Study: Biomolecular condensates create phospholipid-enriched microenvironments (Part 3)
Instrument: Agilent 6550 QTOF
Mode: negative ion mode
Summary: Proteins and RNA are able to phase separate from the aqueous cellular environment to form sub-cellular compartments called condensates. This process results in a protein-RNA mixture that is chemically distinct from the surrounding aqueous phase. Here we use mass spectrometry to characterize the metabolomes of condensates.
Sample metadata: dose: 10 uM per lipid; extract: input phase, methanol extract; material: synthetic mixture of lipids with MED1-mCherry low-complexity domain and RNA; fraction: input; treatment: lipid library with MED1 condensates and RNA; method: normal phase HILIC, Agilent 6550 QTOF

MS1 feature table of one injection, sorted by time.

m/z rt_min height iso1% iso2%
140.987 1.55 1.6e4 - -
349.141 1.55 1.5e4 - -
359.006 1.55 1.4e4 - -
116.929 1.55 1.4e4 - -
447.032 1.55 1.3e4 - -
920.231 1.55 1.3e4 - -
423.022 1.55 1.2e4 - -
319.115 1.55 1.0e4 - -
580.092 1.56 3.4e4 - -
431.220 1.56 3.1e4 - -
308.185 1.56 2.8e4 - -
144.992 1.56 2.2e4 - -
346.159 1.56 2.2e4 - -
286.997 1.56 1.9e4 - -
556.288 1.56 1.9e4 - -
464.102 1.56 1.6e4 - -
373.013 1.56 1.5e4 - -
447.307 1.56 1.3e4 - -
433.219 1.56 1.2e4 - -
294.985 1.56 1.2e4 - -
146.966 1.56 1.2e4 - -
199.028 1.56 1.2e4 - -
455.018 1.56 1.1e4 - -
276.998 1.58 2.3e4 - -
429.001 1.58 2.2e4 - -
289.169 1.58 2.1e4 - -
466.045 1.58 1.7e4 - -
376.049 1.58 1.6e4 - -
273.129 1.58 1.6e4 - -
393.016 1.58 1.4e4 - -
329.233 1.58 1.2e4 - -
408.023 1.58 1.2e4 - -
180.991 1.58 1.2e4 - -
692.400 1.58 1.2e4 - -
919.229 1.60 3.3e4 - -
426.995 1.60 3.2e4 46 -
367.988 1.60 3.0e4 - -
328.023 1.60 2.9e4 - -
314.066 1.60 2.6e4 - -
261.021 1.60 2.3e4 - -
467.040 1.60 2.1e4 - -
273.096 1.60 2.1e4 - -
402.050 1.60 1.9e4 - -
590.030 1.60 1.7e4 - -
658.064 1.60 1.7e4 - -
514.036 1.60 1.5e4 - -
365.142 1.60 1.4e4 - -
353.137 1.60 1.4e4 - -
369.005 1.60 1.3e4 - -
448.034 1.60 1.2e4 - -
225.043 1.60 1.2e4 - -
239.059 1.60 1.1e4 - -
587.106 1.61 2.9e4 - -
627.137 1.61 2.9e4 - -
530.010 1.61 2.9e4 - -
328.169 1.61 2.8e4 - -
386.947 1.61 2.7e4 - -
235.005 1.61 2.5e4 - -
405.026 1.61 2.3e4 - -
183.034 1.61 1.9e4 - -
248.021 1.61 1.8e4 - -
132.955 1.61 1.6e4 - -
592.031 1.61 1.5e4 - -
356.032 1.61 1.4e4 - -
469.029 1.63 3.9e4 - -
340.046 1.63 3.9e4 - -
273.071 1.63 3.5e4 - -
213.008 1.63 2.8e4 - -
691.397 1.63 2.7e4 - -
335.041 1.63 2.4e4 - -
298.034 1.63 2.2e4 - -
358.056 1.63 2.1e4 - -
200.003 1.63 1.9e4 - -
316.041 1.63 1.9e4 - -
342.025 1.63 1.9e4 - -
454.024 1.63 1.7e4 - -
270.208 1.63 1.7e4 - -
162.020 1.63 1.5e4 - -
325.046 1.63 1.5e4 - -
358.020 1.63 1.5e4 - -
941.209 1.63 1.4e4 - -
197.013 1.63 1.4e4 - -
283.040 1.63 1.4e4 - -
266.030 1.63 1.2e4 - -
304.016 1.63 1.1e4 - -
471.031 1.65 3.9e4 - -
352.980 1.65 3.5e4 - -
331.000 1.65 1.9e4 - -
409.006 1.65 1.7e4 - -
464.019 1.71 3.1e4 - -
233.078 1.73 3.7e4 - -
580.092 1.73 3.1e4 - -
412.004 1.78 3.5e4 - -
319.115 1.81 2.8e4 - -
252.942 1.85 3.0e4 - -
257.925 1.88 3.3e4 - -
198.992 1.91 2.7e4 - -
253.145 1.95 2.3e4 - -
132.955 1.96 2.8e4 - -
235.007 1.96 2.2e4 - -
342.024 1.96 2.2e4 - -
252.016 1.98 3.3e4 - -
184.020 1.98 3.2e4 - -
197.014 1.98 2.8e4 - -
358.053 1.98 2.8e4 - -
263.012 1.98 2.4e4 - -
96.960 2.00 3.5e4 - -
329.154 2.00 2.9e4 - -
296.063 2.00 2.8e4 - -
245.103 2.00 2.7e4 - -
325.044 2.00 2.6e4 - -
182.998 2.01 3.8e4 - -
287.028 2.01 3.0e4 - -
328.169 2.01 2.5e4 - -
194.906 2.01 2.3e4 - -
346.159 2.03 2.3e4 - -
257.925 2.03 2.0e4 - -
228.161 2.04 2.8e4 - -
231.016 2.04 2.3e4 - -
691.101 2.04 2.2e4 - -
342.002 2.06 3.5e4 - -
340.046 2.06 3.1e4 - -
144.992 2.06 1.9e4 - -
241.023 2.06 1.8e4 - -
252.942 2.08 2.4e4 - -
239.042 2.08 2.2e4 - -
330.051 2.11 2.1e4 - -
693.397 2.13 2.5e4 - -
350.049 2.14 3.1e4 - -
281.041 2.14 2.5e4 - -
137.998 2.16 2.9e4 - -
340.003 2.16 1.6e4 - -
307.032 2.19 1.9e4 - -
809.560 2.21 2.7e4 61 -
321.967 2.23 1.6e4 - -
314.067 2.24 2.1e4 - -
178.842 2.29 2.7e4 - -
390.187 2.29 2.4e4 - -
89.970 2.31 1.7e4 - -
87.973 2.34 2.6e4 - -
218.942 2.34 2.0e4 - -
376.224 2.38 2.3e4 - -
278.011 2.39 2.1e4 - -
195.977 2.39 2.1e4 - -
214.047 2.39 1.8e4 - -
193.980 2.39 1.8e4 - -
214.031 2.41 2.1e4 - -
411.035 2.41 1.6e4 - -
261.135 2.41 1.5e4 - -
393.277 2.41 1.4e4 - -
433.218 2.43 1.7e4 - -
204.995 2.44 1.7e4 - -
248.129 2.46 3.7e4 - -
207.062 2.46 1.9e4 - -
153.006 2.48 2.7e4 - -
230.044 2.49 1.6e4 - -
371.164 2.51 1.1e4 - -
184.038 2.52 1.6e4 - -
184.977 2.52 9.7e3 - -
534.003 2.56 1.4e4 - -
414.031 2.56 1.0e4 - -
536.003 2.56 9.0e3 - -
142.974 2.57 3.6e4 - -
144.971 2.57 1.1e4 - -
226.108 2.57 9.6e3 - -
82.962 2.59 2.0e4 - -
344.037 2.59 1.4e4 - -
743.053 2.59 9.4e3 - -
123.950 2.59 9.1e3 - -
343.133 2.59 7.1e3 - -
351.111 2.59 6.7e3 - -
132.868 2.61 2.2e4 - -
357.068 2.61 1.8e4 - -
125.947 2.61 9.5e3 - -
1035.997 2.61 7.8e3 - -
512.060 2.62 3.1e4 - -
514.056 2.62 1.7e4 - -
259.095 2.62 1.6e4 - -
171.043 2.62 1.5e4 - -
204.050 2.62 1.4e4 - -
171.065 2.62 4.8e3 - -
329.160 2.64 3.6e4 37 30
595.051 2.64 1.9e4 30 -
251.177 2.64 1.4e4 - -
483.050 2.64 1.4e4 - -
485.041 2.64 7.8e3 - -
179.056 2.64 6.8e3 - -
397.020 2.64 6.7e3 - -
400.020 2.64 5.0e3 - -
811.559 2.66 8.1e3 - -
360.036 2.66 5.6e3 - -
808.550 2.66 5.6e3 - -
327.147 2.67 1.4e4 - -
177.040 2.67 8.1e3 - -
261.093 2.67 7.7e3 - -
579.049 2.67 6.8e3 - -
803.081 2.67 6.8e3 - -
244.992 2.67 6.2e3 - -
241.575 2.67 5.9e3 - -
802.090 2.69 2.0e4 - -
218.009 2.69 1.9e4 - -
181.993 2.69 1.3e4 - -
220.006 2.69 1.1e4 - -
950.090 2.69 8.6e3 - -
952.091 2.69 7.9e3 - -
399.019 2.69 7.0e3 - -
359.004 2.69 6.5e3 - -
391.008 2.69 6.4e3 - -
605.047 2.69 6.4e3 - -
548.020 2.69 6.4e3 - -
242.071 2.69 6.3e3 - -
574.182 2.69 6.3e3 - -
261.016 2.69 6.0e3 - -
449.019 2.69 5.8e3 - -
273.129 2.69 5.6e3 - -
308.186 2.69 5.4e3 - -
255.088 2.71 1.1e4 - -
326.992 2.71 8.0e3 - -
92.044 2.71 7.4e3 - -
635.050 2.71 6.3e3 - -
268.801 2.72 9.6e3 61 -
174.042 2.72 8.9e3 - -
235.082 2.72 6.6e3 - -
210.843 2.72 6.4e3 - -
96.922 2.74 2.2e4 - -
577.106 2.74 1.3e4 - -
152.884 2.74 1.0e4 - -
168.935 2.74 9.4e3 - -
239.129 2.74 8.1e3 - -
272.106 2.74 7.8e3 - -
200.023 2.76 2.7e4 - -
120.046 2.76 1.5e4 - -
214.039 2.79 3.3e4 - -
196.029 2.79 2.9e4 - -
70.946 2.79 2.5e4 - -
323.022 2.79 1.8e4 - -
208.029 2.79 1.7e4 - -
544.030 2.81 3.5e4 - -
130.993 2.81 3.4e4 - -
469.135 2.81 3.0e4 - -
168.983 2.81 2.6e4 - -
123.013 2.81 2.5e4 - -
132.997 2.81 2.3e4 - -
235.004 2.84 3.6e4 - -
328.986 2.84 3.6e4 - -
665.354 2.84 2.6e4 - -
213.010 2.86 3.3e4 - -
170.992 2.86 2.5e4 - -
72.993 2.92 2.8e4 - -
282.039 2.94 3.8e4 - -
132.954 2.94 2.8e4 - -
242.976 2.96 3.9e4 - -
535.059 2.96 3.6e4 - -
249.977 2.96 3.3e4 - -
480.056 2.97 2.8e4 - -
244.989 2.97 1.9e4 - -
135.971 3.04 2.1e4 - -
119.035 3.14 3.0e4 - -
393.012 3.15 3.2e4 - -
100.004 3.15 2.5e4 - -
389.014 3.24 2.9e4 - -
342.008 3.27 2.6e4 - -
168.988 3.29 3.4e4 - -
118.993 3.29 3.1e4 - -
316.042 3.30 2.4e4 - -
333.036 3.35 3.2e4 - -
215.059 3.40 3.7e4 - -
215.033 3.44 2.7e4 - -
335.041 3.47 3.4e4 - -
232.980 3.62 3.5e4 - -
167.002 3.68 3.0e4 - -
445.074 3.91 3.6e4 - -
114.934 4.06 3.6e4 - -
182.997 4.06 2.8e4 - -
333.037 4.38 3.0e4 - -
72.993 4.43 2.4e4 - -
187.073 4.44 3.1e4 - -
194.991 4.63 2.5e4 - -
118.993 4.71 2.6e4 - -
393.011 4.74 2.8e4 - -
138.971 4.86 3.1e4 - -
138.984 4.96 2.9e4 - -
118.993 5.04 2.5e4 - -
249.977 5.06 2.4e4 - -
182.996 5.58 3.8e4 - -
170.991 5.58 3.1e4 - -
417.071 5.58 2.7e4 - -
199.170 5.58 2.6e4 - -
351.220 5.60 2.5e4 - -
194.990 5.62 2.6e4 - -
118.993 5.62 2.5e4 - -
379.252 5.65 2.7e4 - -
290.099 5.67 3.6e4 - -
94.981 6.08 2.5e4 - -
251.129 6.21 2.3e4 - -
336.049 6.25 2.5e4 - -
128.036 6.30 2.8e4 - -
157.124 6.31 2.4e4 - -
251.129 6.51 2.3e4 - -
99.009 6.86 2.5e4 - -
234.158 6.86 2.4e4 - -
289.419 6.91 3.2e4 - -
219.051 7.06 3.4e4 - -
649.118 7.12 3.5e4 - -
73.040 7.16 3.1e4 - -
920.230 7.57 2.8e4 - -
146.010 7.64 3.9e4 - -
143.073 7.69 3.1e4 - -
370.061 7.72 3.1e4 - -
174.938 7.82 2.7e4 - -
248.083 7.83 2.5e4 - -
941.209 7.85 3.8e4 - -
649.116 7.85 2.2e4 - -
147.030 7.97 2.7e4 - -
118.993 7.97 2.4e4 - -
182.989 8.03 1.8e4 - -
163.025 8.05 3.2e4 - -
156.030 8.05 2.6e4 - -
227.140 8.05 2.3e4 - -
181.027 8.05 2.1e4 - -
177.041 8.07 2.5e4 - -
130.051 8.08 3.2e4 - -
171.139 8.13 3.7e4 - -
44.997 8.13 2.4e4 - -
191.056 8.15 2.1e4 - -
235.993 8.20 3.4e4 - -
71.014 8.20 2.4e4 - -
173.076 8.20 1.7e4 - -
89.024 8.21 2.9e4 - -
308.998 8.21 1.7e4 - -
183.003 8.21 1.5e4 - -
314.968 8.23 2.3e4 - -
72.993 8.23 2.0e4 - -
187.025 8.23 1.1e4 - -
264.967 8.25 3.1e4 - -
256.236 8.27 3.9e4 - -
170.992 8.27 2.2e4 - -
192.992 8.27 1.3e4 - -
357.021 8.27 1.1e4 - -
188.982 8.28 3.5e4 - -
136.993 8.28 2.5e4 - -
225.011 8.28 1.8e4 - -
143.074 8.28 1.5e4 - -
228.205 8.28 1.3e4 - -
401.302 8.28 1.0e4 - -
129.056 8.30 2.2e4 - -
165.021 8.30 1.9e4 - -
220.940 8.30 1.8e4 - -
380.254 8.30 1.5e4 - -
487.028 8.30 1.2e4 - -
210.992 8.30 1.1e4 - -
308.188 8.30 1.1e4 - -
180.991 8.30 1.0e4 - -
311.295 8.30 9.6e3 - -
367.011 8.30 8.9e3 - -
94.981 8.31 3.6e4 - -
273.087 8.31 3.5e4 - -
209.014 8.31 3.3e4 - -
232.980 8.31 3.0e4 - -
143.108 8.31 2.7e4 - -
156.004 8.31 2.2e4 - -
129.019 8.31 1.4e4 - -
219.102 8.31 9.4e3 - -
208.935 8.33 3.2e4 - -
242.988 8.33 2.3e4 - -
129.092 8.33 1.9e4 - -
262.955 8.33 1.8e4 - -
430.835 8.33 1.5e4 - -
210.932 8.33 1.4e4 - -
352.858 8.33 1.1e4 - -
287.953 8.33 1.1e4 - -
231.175 8.33 9.7e3 - -
213.150 8.33 9.6e3 - -
240.132 8.33 9.2e3 - -
201.113 8.33 8.8e3 - -
60.993 8.35 3.6e4 - -
483.135 8.35 2.7e4 - -
297.280 8.35 1.9e4 - -
227.037 8.35 1.6e4 - -
336.898 8.35 1.3e4 - -
419.034 8.35 1.2e4 - -
434.861 8.35 1.0e4 - -
406.160 8.35 9.2e3 - -
241.004 8.35 9.0e3 - -
206.017 8.35 8.9e3 - -
267.014 8.36 1.5e4 - -
217.046 8.36 1.4e4 - -
276.997 8.36 1.4e4 - -
119.035 8.36 1.4e4 - -
181.026 8.36 1.2e4 - -
189.038 8.36 9.3e3 - -
325.310 8.36 9.0e3 - -
251.006 8.36 8.8e3 - -
146.046 8.38 2.6e4 - -
204.016 8.38 2.3e4 - -
250.003 8.38 1.6e4 - -
142.996 8.38 1.3e4 - -
725.090 8.38 1.1e4 - -
285.004 8.38 1.1e4 - -
146.989 8.38 1.1e4 - -
